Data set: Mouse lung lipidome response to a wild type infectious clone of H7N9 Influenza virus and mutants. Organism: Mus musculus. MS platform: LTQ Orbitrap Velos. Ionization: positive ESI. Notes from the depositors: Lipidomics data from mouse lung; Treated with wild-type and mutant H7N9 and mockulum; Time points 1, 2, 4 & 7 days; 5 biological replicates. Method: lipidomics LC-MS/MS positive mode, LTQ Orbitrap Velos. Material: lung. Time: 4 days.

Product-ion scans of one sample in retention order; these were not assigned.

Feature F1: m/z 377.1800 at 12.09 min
265.051 100
264.049 84
321.114 62
320.111 26
263.046 25

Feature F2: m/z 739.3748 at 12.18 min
721.407 100
554.450 39
679.432 34
641.490 32
675.585 26
553.085 24
329.865 23
652.305 23
703.405 23
673.539 18
676.402 17
606.401 16
545.427 15
551.360 13
623.526 13
677.202 13
707.740 12
722.661 12
455.339 12
611.611 11
583.602 11
678.214 11
582.522 11
369.109 10
477.542 9
591.755 9
704.469 8
658.662 8
633.353 8
335.233 8
516.370 8
464.362 8
509.591 8
634.172 7
724.122 7
381.402 7

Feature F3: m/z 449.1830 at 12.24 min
243.009 100
417.194 27
313.291 17
404.279 10
146.987 8

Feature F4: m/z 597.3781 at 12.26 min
579.363 100
552.258 91
597.376 56
565.463 47
537.368 41
580.415 39
534.405 37
541.199 36
539.376 32
499.447 25
454.419 23
551.506 22
561.360 21
355.424 21
412.431 20
542.376 20
356.203 19
492.220 18
337.234 17
550.253 16
456.396 15
434.081 15
540.273 15
479.246 14
498.276 14
409.150 13
184.078 13
458.309 13
262.134 13
590.268 13
588.984 13
469.357 12
496.298 12
478.331 12
567.282 11
468.414 11

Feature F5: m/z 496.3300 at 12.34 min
478.346 100
183.998 19
477.517 10
185.020 8
479.336 8
186.028 7
104.060 6
476.366 4
451.343 4

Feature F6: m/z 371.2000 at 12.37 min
371.197 100
195.035 52
215.082 20
159.020 12
116.968 7
329.006 6
310.996 5
268.949 4
101.059 3
353.042 2
301.121 2

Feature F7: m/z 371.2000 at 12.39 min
215.065 100
329.008 69
259.175 59
158.982 49
353.120 31
355.074 21
128.944 20
241.163 19
146.981 17
195.029 15
311.041 11
295.011 10
165.034 9
101.028 7
83.112 7
211.053 7
315.168 7
301.209 6
354.196 6
268.299 4
329.944 4
269.196 3

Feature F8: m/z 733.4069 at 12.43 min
185.128 100
116.070 14
230.185 13
187.143 11
504.226 11
733.403 8
184.072 8
589.313 5
285.227 5
199.143 4
244.201 4
587.298 4
139.122 4
110.096 4
601.314 3
98.096 3

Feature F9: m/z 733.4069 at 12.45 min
601.326 100
587.314 75
185.019 41
658.378 23
589.414 14
549.347 11
230.133 9
504.330 9
716.500 7
256.204 6
187.116 6
244.240 6
285.187 5
715.430 5
199.135 5
527.277 4
701.401 4
184.027 3
547.377 3

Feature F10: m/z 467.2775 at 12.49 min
449.312 100
389.200 44
422.406 31
435.324 24
421.378 17
371.312 15
407.147 12
450.318 12
215.068 10
411.349 8
417.241 8
197.025 7
409.226 7
425.166 7
313.366 6
260.925 6
423.244 6
243.236 5
287.308 5
431.376 5
404.457 4
393.230 4
410.124 3
325.238 3
390.015 3

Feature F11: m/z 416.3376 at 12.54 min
416.343 100
357.270 45
371.324 41
339.289 35
353.301 30
361.200 26
145.047 24
255.245 18
399.359 16
279.059 15
237.220 14
283.352 11
398.339 10
219.201 10
229.051 10
305.121 8
356.305 7
215.155 6
123.124 6
144.127 5
335.290 5
269.184 5
100.124 5
358.261 4
241.184 4
223.119 4
325.334 3
137.143 3
380.387 3
213.163 3
165.022 3
109.024 3
199.148 3
227.239 3
297.287 3
281.312 2

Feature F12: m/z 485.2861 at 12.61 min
299.222 100
362.687 69
215.927 63
251.723 60
275.841 60
122.883 60

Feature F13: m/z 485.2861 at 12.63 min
467.480 100
359.201 57
422.274 51
440.435 51
468.534 39
476.970 39
429.309 29
404.199 21
425.212 21
299.315 20
427.352 17
373.306 14
441.401 14
349.818 13
331.315 13
453.351 13
291.292 12
335.276 12
442.246 11
384.107 10
445.134 9
449.305 9
409.429 9
347.386 8
367.439 8
237.176 8
320.240 8
386.262 7
406.438 7
325.171 7
313.210 7
381.369 7
241.184 7
392.846 7
133.075 6
239.189 6

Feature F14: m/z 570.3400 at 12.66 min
184.072 100
104.107 50
185.076 33
186.077 20
105.110 16
570.343 12
552.333 10
509.202 8
124.999 4
167.979 3

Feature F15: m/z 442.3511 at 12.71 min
239.199 100
383.305 72
397.282 61
144.992 43
221.173 39
245.196 30
263.314 20
424.361 15
379.380 13
281.285 13
271.271 11
365.320 11
123.112 9
137.064 8
125.061 8
151.145 8
165.170 8
425.371 8
161.124 7
109.143 6
242.218 6
299.268 6
144.063 6
157.025 5
175.202 5
267.190 5
382.467 5
179.155 4
139.082 4
147.112 4
111.116 4
193.181 4
316.276 3
221.795 3
269.163 3
207.139 3

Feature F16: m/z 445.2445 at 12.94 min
429.147 100
427.433 10
385.328 9
382.382 6
389.221 6
428.438 5
341.151 5
400.362 5

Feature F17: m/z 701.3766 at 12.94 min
185.127 100
701.376 24
555.272 13
187.143 13
116.070 13
230.185 12
472.199 9
569.288 7
557.288 7
244.201 5
199.143 5
285.227 5
139.122 5
256.200 5
98.096 5
110.096 4

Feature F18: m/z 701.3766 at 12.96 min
569.316 100
555.308 88
185.142 41
626.360 18
557.295 16
187.172 8
683.509 6
256.251 5
285.246 5
230.139 4
244.185 4
199.095 3
517.029 3
556.264 3

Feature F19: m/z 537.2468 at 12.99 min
300.061 100
299.060 97
149.044 79
282.050 78
416.035 69
281.050 67
184.072 48
419.851 36
478.862 29
345.975 25
150.043 19
415.033 19
167.055 18
360.027 17
344.974 17
322.913 16
221.083 15
359.028 12
223.063 11
342.017 10
224.065 7
341.015 7
225.042 7
222.084 7
304.905 7
168.054 7
185.077 7
327.964 6
504.108 5
356.068 5
360.836 5
147.064 4
240.094 4

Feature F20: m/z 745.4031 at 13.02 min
603.382 100
601.359 33
201.102 26
599.452 10
539.288 7
713.490 6
504.351 5
242.146 4
297.267 4
604.191 3
199.098 3

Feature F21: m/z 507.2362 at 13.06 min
489.347 100
383.231 55
414.706 37
194.948 34
462.383 31
415.328 29
490.311 27
488.451 21
498.785 21
447.250 20
465.253 15
146.957 15
354.274 14
444.510 13
451.343 12
448.787 10
471.470 10
426.201 9
400.453 8
361.313 8
476.340 8
274.211 8
499.568 7
362.259 7
463.230 7
395.164 7
461.401 7
418.176 7
425.271 6
278.866 5
365.278 5
170.063 5
394.234 5
491.367 5
291.238 5
181.107 5

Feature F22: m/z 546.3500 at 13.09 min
528.369 100
529.390 44
184.003 15
527.353 8
184.965 7
485.241 6
186.038 4
361.268 3

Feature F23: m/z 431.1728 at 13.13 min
375.074 100
335.128 95
271.180 30
320.848 30
318.920 29
279.060 15
215.094 11
241.145 9
353.107 8
343.078 7
243.120 6
223.051 5
413.312 5
236.999 5
414.377 4
159.013 3
311.343 3

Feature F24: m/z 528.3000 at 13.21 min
510.317 100
387.306 33
385.326 6
386.308 6
511.242 5
508.391 3

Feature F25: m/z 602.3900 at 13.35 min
544.367 100
584.378 46
585.505 38
593.838 16
539.401 12
543.290 12
557.569 11
542.194 11
541.209 8
567.611 7
503.125 7
529.515 7
518.342 6
497.296 6
528.088 6
572.172 5
339.314 5
521.541 5
385.343 5
505.274 5
417.278 4
414.303 4
566.355 4
184.126 4
526.382 4
298.714 4
509.519 4
472.233 4
570.481 4
443.427 3
155.176 3
379.079 3
363.272 3
507.316 3
517.361 3
559.930 3

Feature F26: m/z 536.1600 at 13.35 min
299.061 100
281.050 79
415.035 57
184.072 50
149.044 50
344.975 19
359.027 15
167.055 12
221.083 12
104.107 10
223.062 10
341.017 9
239.094 6
503.105 6
476.869 5
326.964 4

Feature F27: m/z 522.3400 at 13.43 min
184.072 100
104.107 48
522.343 40
185.076 36
186.077 26
105.110 16
504.333 15

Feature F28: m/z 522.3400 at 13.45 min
504.359 100
503.379 46
184.026 26
185.044 11
186.070 5
505.014 5
502.359 4

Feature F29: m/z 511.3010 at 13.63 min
466.313 100
493.450 73
465.450 51
494.319 38
444.309 33
451.342 29
479.259 24
445.247 22
448.372 21
339.368 18
475.278 18
453.219 17
481.050 14
428.815 13
381.313 13
467.267 10
492.688 10
283.307 9
454.025 9
311.279 9
312.376 9
469.204 8
383.443 7
409.349 7
436.206 7
369.371 6
440.063 6
329.282 6
435.230 6
355.156 6
195.035 6
189.151 6
412.884 6
284.137 6
133.111 5
223.939 5

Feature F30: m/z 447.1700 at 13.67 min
335.114 100
391.109 88
279.049 20
271.168 19
258.943 14
431.036 13
215.063 10
289.163 9
222.990 8
141.089 7
241.035 6
307.191 5
387.327 4
429.332 4
177.024 4

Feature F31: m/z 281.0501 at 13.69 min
263.194 100
245.287 21
221.142 16
264.214 12
235.214 10
262.229 9
253.244 7
169.110 7
121.132 4

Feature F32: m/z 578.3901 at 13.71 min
520.418 100
560.438 87
561.460 49
184.004 43
533.270 35
524.513 25
437.342 24
523.247 23
504.295 18
265.184 17
517.357 11
521.471 11
515.347 11
459.869 11
497.280 10
363.212 10
543.527 10
248.306 9
238.124 8
569.392 8
209.051 8
311.314 7
390.114 7
169.039 7
477.066 7
419.345 7
548.179 7
535.489 7
385.350 7
487.167 6
446.278 6
480.434 6
431.179 6
557.429 6
225.214 6
331.183 6

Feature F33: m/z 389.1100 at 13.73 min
371.174 100
333.128 22
352.970 17
372.166 16
329.232 14
301.138 14
344.135 13
326.210 13
345.057 11
361.315 10
347.378 10
279.153 9
353.794 8
331.207 8
202.161 8
154.119 7
166.881 7
297.216 7
343.087 6
308.342 6
201.132 6
305.253 6
277.077 6
315.198 6
325.335 6
205.140 5
319.107 5
249.199 5
119.035 5
111.106 4
194.924 4
180.989 4
284.223 4
282.328 4
149.047 4
269.210 4

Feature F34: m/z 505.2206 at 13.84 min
487.331 100
488.336 98
273.173 20
364.337 17
445.389 14
362.252 14
363.301 9
442.385 8
485.450 7
460.411 5
444.318 5
449.186 4
417.229 4
407.307 4
446.307 3
489.168 3
486.215 3
447.362 3
459.511 3

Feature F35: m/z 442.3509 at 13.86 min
397.240 100
239.142 25
383.246 23
379.192 21
424.326 20
271.097 19
145.008 12
221.171 12
425.310 10
242.194 10
270.220 9
245.182 8
263.203 7
316.165 4
361.279 4
382.189 4
398.134 3
281.098 3

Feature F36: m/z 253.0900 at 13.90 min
235.151 100
211.010 66
195.010 31
217.205 25
197.156 15
193.074 9
236.010 8
169.008 8
177.145 8
175.217 7
147.172 5
221.229 5
109.131 5
133.121 5
100.131 4
179.194 4
111.113 4
137.074 3
153.129 3

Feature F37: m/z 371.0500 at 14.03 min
328.928 100
259.093 73
353.180 34
355.053 32
194.939 26
146.933 23
128.950 22
241.067 21
310.953 13
295.034 11
326.242 8
354.263 6
268.994 5
352.306 5
329.836 4
111.052 4
203.096 4
237.191 4
286.987 4
313.046 4
325.280 4
253.097 3

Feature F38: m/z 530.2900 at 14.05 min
389.278 100
485.364 86
359.190 15
512.277 4
486.021 4
291.236 3

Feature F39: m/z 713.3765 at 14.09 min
571.321 100
569.372 52
201.075 46
567.306 20
297.179 9
197.084 6
242.100 5
199.141 4
638.477 4
361.227 3

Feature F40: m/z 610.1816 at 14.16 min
285.008 100
355.068 75
184.072 71
221.083 55
149.044 49
299.060 41
281.050 29
400.982 27
239.094 24
344.974 16
418.994 15
266.998 12
167.055 9
225.042 7
268.977 6
326.964 5
415.033 5
425.326 4
